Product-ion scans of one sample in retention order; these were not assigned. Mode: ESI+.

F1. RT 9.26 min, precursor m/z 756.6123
Mass	184.0753	337.2416	355.2542	366.1407	397.2900	415.2987	416.3114	427.3304	427.8367	636.5453	696.5873	714.5906	756.6086
rel_int	2	14	3	1	3	1	1	1	1	1	26	2	100

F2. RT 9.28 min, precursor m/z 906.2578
Mass	147.0661	207.0326	221.0847	225.0432	266.9996	281.0515	295.1034	299.0614	341.0187	355.0702	359.0291	369.1223	400.9859	415.0365	429.0878	489.0548	503.1073	577.1254	651.1431	889.2303	903.3599	906.2516
rel_int	2	3	11	1	3	13	5	2	14	36	2	2	2	5	49	2	6	2	3	5	2	100

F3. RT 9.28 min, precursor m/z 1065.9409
Mass	149.0240	167.0343	261.1520	279.1595	360.3546	391.2849	392.2866	408.3057	429.0889	640.6249	658.6389	675.6641	1065.9351
rel_int	13	5	3	6	3	100	3	5	3	66	3	27	27

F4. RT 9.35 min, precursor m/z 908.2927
Mass	147.0658	207.0326	221.0849	222.0855	223.0828	267.0001	281.0522	282.0526	283.0500	295.1039	296.1043	297.1016	299.0626	341.0188	342.0190	343.0169	355.0710	356.0717	357.0688	359.0295	369.1234	400.9863	415.0374	416.0388	417.0360	429.0898	430.0910	431.0882	491.0556	503.1082	504.1095	505.1062	579.1255	653.1442	891.2273	905.3531
rel_int	5	7	32	9	8	7	31	12	12	10	4	4	5	32	16	18	84	42	53	4	4	4	7	4	6	100	66	97	4	8	6	11	6	6	20	8

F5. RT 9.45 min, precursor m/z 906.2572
Mass	147.0660	207.0326	221.0847	266.9995	281.0516	295.1039	299.0625	341.0186	355.0708	359.0293	369.1223	400.9854	415.0376	429.0893	489.0559	503.1072	577.1259	651.1436	889.2311	903.3559	906.2550
rel_int	1	1	5	1	6	2	1	7	19	1	1	1	2	27	1	3	1	1	2	1	100

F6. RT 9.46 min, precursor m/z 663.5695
Mass	88.1138	147.1195	149.1350	161.1315	179.1404	215.1756	215.1959	233.2231	243.2095	277.2189	287.2776	295.2268	369.3492	495.2599	495.2756	551.3329	607.3776	663.5620
rel_int	2	4	5	4	3	4	2	2	3	18	7	41	100	2	4	10	9	80

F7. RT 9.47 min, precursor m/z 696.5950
Mass	161.1323	175.1463	187.1496	219.2095	229.1886	293.2066	311.2197	313.2838	369.3478	381.3590	397.3410	399.3621	581.5388	661.5803	661.6619	679.5755	696.5920
rel_int	2	1	1	1	1	1	7	1	31	1	1	5	11	1	1	1	100

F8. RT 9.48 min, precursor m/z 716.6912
Mass	58.8896	59.0626	135.1185	356.9745	445.1971	601.5224	609.2419	609.2715	639.3019	681.6196	698.6562	716.6905
rel_int	1	20	1	1	2	3	3	1	3	2	2	100

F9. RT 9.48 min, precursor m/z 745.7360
Mass	59.0646	88.1127	89.1146	184.0713	185.0747	355.2832	745.7421
rel_int	6	58	3	27	3	3	100

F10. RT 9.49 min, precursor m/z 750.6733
Mass	59.0679	88.1130	343.1500	360.1789	361.3812	451.3614	453.3904	453.4104	477.3997	491.4049	533.4495	549.4833	577.5096	715.5765	715.6539	732.7241	733.6069	733.7044	748.2592	750.6708
rel_int	1	21	1	1	1	1	1	1	1	1	1	1	1	1	1	1	1	1	2	100

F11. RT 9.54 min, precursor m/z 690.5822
Mass	149.1307	191.1059	217.1566	370.3568	413.3044	655.6304	655.6521	672.6742	673.4865	690.5842
rel_int	1	2	7	13	5	3	15	15	18	100

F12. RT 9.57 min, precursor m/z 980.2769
Mass	147.0651	149.0444	207.0320	221.0842	225.0428	239.0944	266.9999	281.0510	295.1033	299.0617	326.9655	341.0179	355.0697	359.0279	369.1219	400.9840	415.0367	429.0878	475.0031	489.0552	503.1068	563.0734	577.1251	651.1426	725.1587	963.2486	977.1417	980.2704
rel_int	2	1	2	10	1	1	1	19	5	4	1	10	22	2	3	1	7	32	1	1	29	1	1	1	1	6	2	100

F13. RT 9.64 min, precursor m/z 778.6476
Mass	193.0176	209.0117	221.0480	225.0070	237.0419	253.0387	459.2718	461.2932	473.3263	477.2874	481.4327	489.3286	491.3414	561.4802	575.5007	725.6158	743.6221	761.6269	778.6545
rel_int	3	4	17	3	10	4	2	9	26	4	3	11	13	4	3	3	100	26	86

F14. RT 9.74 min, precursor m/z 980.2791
Mass	147.0654	207.0319	221.0840	266.9986	281.0511	295.1032	299.0605	326.9663	341.0174	355.0701	359.0276	369.1219	400.9846	415.0355	429.0881	489.0558	503.1070	577.1257	651.1439	725.1636	963.2418	963.7219	977.1330	980.2712
rel_int	1	1	5	1	11	2	2	1	6	13	1	1	1	4	20	1	16	1	1	1	3	1	1	100

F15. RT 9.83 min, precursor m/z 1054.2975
Mass	147.0653	207.0326	221.0846	225.0430	239.0940	266.9996	281.0514	295.1036	299.0618	326.9660	341.0185	355.0693	359.0281	369.1233	400.9861	415.0371	429.0883	489.0547	503.1070	577.1257	799.1776	1021.2369	1037.2670	1050.9144	1054.2893
rel_int	1	2	10	1	1	2	15	5	3	1	7	31	1	4	1	6	22	1	20	7	1	1	8	2	100

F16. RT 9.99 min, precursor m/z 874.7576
Mass	184.0731	263.2387	264.2399	313.2726	571.4554	572.4792	573.4878	574.4907	575.4922	576.4955	577.4974	578.5114	579.5110	597.4891	598.4996	599.5024	600.4966	601.5057	602.5085	602.5322	603.4885	603.5084	603.5356	604.5129	604.5399	605.5350	786.5965	787.6005	839.6948	839.7460	853.7192	856.7800	857.6977	857.7401	871.9593	874.7667
rel_int	3	1	1	1	4	1	15	8	21	15	12	6	2	7	2	15	5	11	5	2	1	2	1	1	3	1	3	8	3	1	2	1	2	12	1	100

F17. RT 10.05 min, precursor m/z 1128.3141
Mass	147.0657	207.0325	221.0849	225.0435	239.0959	266.9998	281.0521	295.1042	299.0632	341.0189	355.0704	359.0302	369.1229	400.9846	415.0381	429.0887	489.0568	503.1084	577.1269	651.1462	873.2011	1095.2572	1111.2874	1124.7035	1128.3090
rel_int	1	2	8	1	1	1	10	5	2	6	23	1	3	1	3	26	1	11	4	2	1	1	9	2	100

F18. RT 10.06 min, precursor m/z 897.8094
Mass	261.2223	263.2363	337.2733	339.2889	574.4910	575.5032	576.5085	597.4888	598.4908	599.5033	600.5056	601.5189	602.5215	624.5035	626.5244	862.7375	880.7449	894.8965
rel_int	5	4	3	3	3	2	4	25	50	57	100	31	57	4	2	9	77	3

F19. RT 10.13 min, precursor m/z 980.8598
Mass	60.0828	88.1127	102.1285	281.0520	282.0450	291.2308	355.0699	429.0869	503.1086	655.4668	655.4957	846.7456	879.6981	927.7949	945.7988	963.7277	980.8610
rel_int	1	1	26	1	1	2	1	1	1	1	2	1	1	1	2	16	100

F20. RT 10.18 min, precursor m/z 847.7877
Mass	263.2384	313.2742	547.4741	548.4764	549.4887	550.4926	551.5039	552.5067	573.4884	574.4929	575.5034	576.5074	577.5223	578.5257	601.5179	602.5224	604.5388	812.7198	830.7330
rel_int	3	3	33	57	55	100	10	19	40	84	30	60	3	5	21	64	3	5	25

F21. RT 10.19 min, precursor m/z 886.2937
Mass	547.4772	548.4547	550.4869	575.4927	576.5194	580.8188	580.8401	581.8336	582.8400	587.5944	588.5025	589.5272	599.4998	600.5114	602.5215	612.8802	613.8885	614.9014	867.8364	868.7347	869.7460	886.2966
rel_int	2	1	5	2	2	2	3	60	5	2	2	2	2	1	1	3	29	1	4	2	2	100

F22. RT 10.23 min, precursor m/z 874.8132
Mass	261.2219	262.2259	263.2358	264.2414	573.4850	574.4898	575.4988	576.5062	577.5087	578.5210	579.5250	599.5020	600.5064	601.5097	602.5218	603.5248	839.7365	857.7490	871.9821
rel_int	2	2	4	3	7	23	52	92	100	18	19	18	63	80	12	14	7	61	3

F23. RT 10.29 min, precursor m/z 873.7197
Mass	261.2223	263.2375	313.2745	551.5031	552.5068	573.4885	574.4921	575.5034	576.5058	577.5193	578.5225	599.5037	600.5067	601.5201	602.5226	838.7344	856.7463	870.9789
rel_int	3	4	3	3	6	15	29	60	100	12	24	41	82	9	19	6	53	3

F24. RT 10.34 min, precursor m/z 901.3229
Mass	265.2533	266.2560	269.2268	270.2301	287.2370	288.2394	313.2722	339.2896	340.2934	573.4850	575.4988	576.5054	577.5129	578.5187	579.5225	580.5242	596.8564	597.8596	599.5010	600.5068	601.5129	602.5186	603.5250	604.5320	605.5366	612.8854	613.8921	626.5209	627.5269	628.5269	629.5449	865.7539	882.8621	883.7643	884.7726	901.3167
rel_int	3	2	2	2	3	3	2	4	3	2	9	5	17	24	29	5	21	12	16	31	100	63	75	24	10	12	6	11	15	4	2	4	2	33	13	59

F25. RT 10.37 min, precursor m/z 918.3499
Mass	612.8864	613.8895	614.8976	918.3484
rel_int	18	100	18	84

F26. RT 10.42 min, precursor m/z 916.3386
Mass	610.8724	611.8774	612.8846	613.8911	614.8927	916.3342
rel_int	8	71	65	28	3	100

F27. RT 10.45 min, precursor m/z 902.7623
Mass	263.2378	265.2513	576.5071	577.5129	578.5181	579.5270	599.5034	600.5076	601.5161	602.5230	603.5269	604.5390	605.5412	628.5390	629.5432	867.7709	885.7817	899.9221
rel_int	2	2	3	6	6	5	4	12	37	82	100	56	61	7	10	4	36	2

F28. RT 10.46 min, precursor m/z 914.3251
Mass	608.8610	609.8662	610.8715	611.8787	612.8842	613.8914	614.8943	895.8607	914.3251
rel_int	3	30	35	25	14	6	1	1	100

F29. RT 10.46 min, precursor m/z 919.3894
Mass	612.8839	613.8911	614.8943	615.8976
rel_int	4	57	100	7

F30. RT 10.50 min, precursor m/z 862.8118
Mass	561.4827	563.5024	565.5169	575.5003	577.5193	589.5186	591.5340	603.5314	845.7535
rel_int	5	100	34	39	35	65	8	42	4

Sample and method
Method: positive mode
Run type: pooled QC
Project: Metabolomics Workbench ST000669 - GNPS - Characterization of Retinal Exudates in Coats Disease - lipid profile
